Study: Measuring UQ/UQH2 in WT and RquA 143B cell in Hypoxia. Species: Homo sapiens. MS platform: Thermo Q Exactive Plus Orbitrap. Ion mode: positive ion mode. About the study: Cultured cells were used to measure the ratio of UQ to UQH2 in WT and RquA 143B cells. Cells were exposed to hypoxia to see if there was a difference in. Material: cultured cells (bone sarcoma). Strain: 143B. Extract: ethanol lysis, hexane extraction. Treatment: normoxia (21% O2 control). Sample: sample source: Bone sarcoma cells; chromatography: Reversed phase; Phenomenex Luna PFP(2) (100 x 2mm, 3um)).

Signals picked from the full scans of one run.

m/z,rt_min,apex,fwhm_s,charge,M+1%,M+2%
788.891,7.77,4.4e4,2,-,-,-
842.636,7.79,4.0e4,4,-,-,-
798.625,7.80,1.4e5,1,-,-,-
798.528,7.80,5.0e4,2,1,65,-
846.651,7.80,4.6e4,19,-,-,-
899.745,7.80,4.1e4,10,1,58,-
704.556,7.80,6.7e4,53,-,-,-
734.818,7.80,4.1e4,16,1,49,-
764.514,7.80,8.8e4,5,-,-,-
842.621,7.82,5.0e4,19,-,-,-
798.625,7.82,1.2e5,1,-,-,-
730.567,7.82,5.1e4,2,-,-,-
825.652,7.84,4.4e4,2,-,-,-
616.641,7.85,1.2e5,64,-,-,-
602.624,7.85,6.1e4,62,-,-,-
861.629,7.85,6.0e4,3,-,-,-
803.680,7.85,5.7e4,88,-,-,-
849.698,7.85,4.8e4,26,-,-,-
624.610,7.85,4.1e4,53,-,-,-
798.529,7.85,5.0e4,10,1,59,-
776.638,7.86,8.4e4,78,1,31,-
846.657,7.86,3.9e4,1,-,-,-
764.513,7.87,8.4e4,12,-,-,-
861.630,7.89,6.3e4,14,-,-,-
844.619,7.89,4.3e4,3,-,-,-
815.621,7.91,4.4e4,1,-,-,-
844.625,7.95,4.0e4,6,-,-,-
733.830,7.95,4.0e4,29,-,-,-
732.826,7.98,7.6e4,29,-,-,-
730.565,7.98,5.7e4,11,1,42,-
799.537,7.98,4.0e4,6,-,-,-
815.627,7.98,3.9e4,2,-,-,-
798.626,7.99,1.4e5,40,-,-,-
825.675,8.00,5.3e4,19,-,-,-
685.436,8.00,4.2e4,1,1,39,-
762.850,8.05,4.5e4,22,-,-,-
798.647,8.06,1.3e5,2,-,-,-
848.685,8.07,4.3e4,3,-,-,-
722.598,8.08,6.8e4,61,-,-,-
764.513,8.09,7.9e4,1,-,-,-
825.675,8.09,5.3e4,9,1,44,-
764.535,8.10,7.5e4,2,-,-,-
842.625,8.10,4.7e4,3,-,-,-
776.639,8.12,8.5e4,25,-,-,-
764.512,8.12,7.5e4,4,-,-,-
730.567,8.12,5.6e4,6,-,-,-
842.633,8.12,4.7e4,1,-,-,-
861.637,8.12,5.9e4,4,-,-,-
730.556,8.13,5.7e4,1,-,-,-
846.651,8.14,4.5e4,12,-,-,-
730.566,8.15,5.8e4,9,1,38,-
722.597,8.18,5.7e4,2,-,-,-
764.536,8.18,5.9e4,1,-,-,-
842.623,8.19,4.0e4,3,-,-,-
861.645,8.20,4.9e4,2,-,-,-
764.514,8.21,6.8e4,1,-,-,-
846.663,8.21,4.0e4,3,-,-,-
846.656,8.22,4.9e4,9,-,-,-
764.535,8.25,7.0e4,3,-,-,-
861.640,8.26,5.3e4,4,-,-,-
825.677,8.26,4.2e4,4,-,-,-
722.617,8.27,7.2e4,12,-,-,-
764.535,8.28,5.5e4,1,-,-,-
849.698,8.29,5.3e4,13,-,-,-
850.548,8.29,4.1e4,11,-,-,-
842.639,8.29,4.0e4,2,-,-,-
825.677,8.29,4.7e4,1,-,-,-
704.550,8.31,4.4e4,1,-,-,-
764.534,8.33,5.9e4,1,-,-,-
889.697,8.33,5.5e4,53,-,-,-
861.635,8.33,5.4e4,5,-,-,-
825.675,8.33,5.0e4,2,-,-,-
849.690,8.34,4.6e4,2,-,-,-
825.652,8.35,4.4e4,4,-,-,-
761.864,8.36,7.0e4,44,-,-,-
798.529,8.37,7.5e4,27,-,-,-
704.558,8.37,5.4e4,4,-,-,-
760.869,8.37,1.2e5,49,-,-,-
846.662,8.39,4.0e4,3,-,-,-
749.616,8.39,9.6e4,1,-,-,-
842.640,8.40,4.0e4,3,-,-,-
764.512,8.41,6.8e4,3,-,-,-
825.676,8.42,4.5e4,2,1,37,-
749.639,8.45,1.2e5,2,-,-,-
846.656,8.46,4.1e4,7,-,-,-
749.616,8.46,1.2e5,3,-,-,-
776.639,8.46,8.3e4,17,-,-,-
764.534,8.46,7.3e4,3,-,-,-
642.658,8.46,5.3e4,2,1,43,-
849.699,8.46,5.2e4,14,-,-,-
617.645,8.46,4.0e4,12,-,-,-
845.680,8.46,5.1e4,57,-,-,-
850.523,8.46,4.1e4,2,-,-,-
871.690,8.46,4.0e4,25,-,-,-
842.627,8.46,4.0e4,5,-,-,-
764.512,8.46,7.4e4,2,-,-,-
825.652,8.46,4.3e4,2,-,-,-
846.650,8.49,4.1e4,1,-,-,-
704.565,8.50,4.7e4,2,-,-,-
825.676,8.50,4.7e4,5,-,-,-
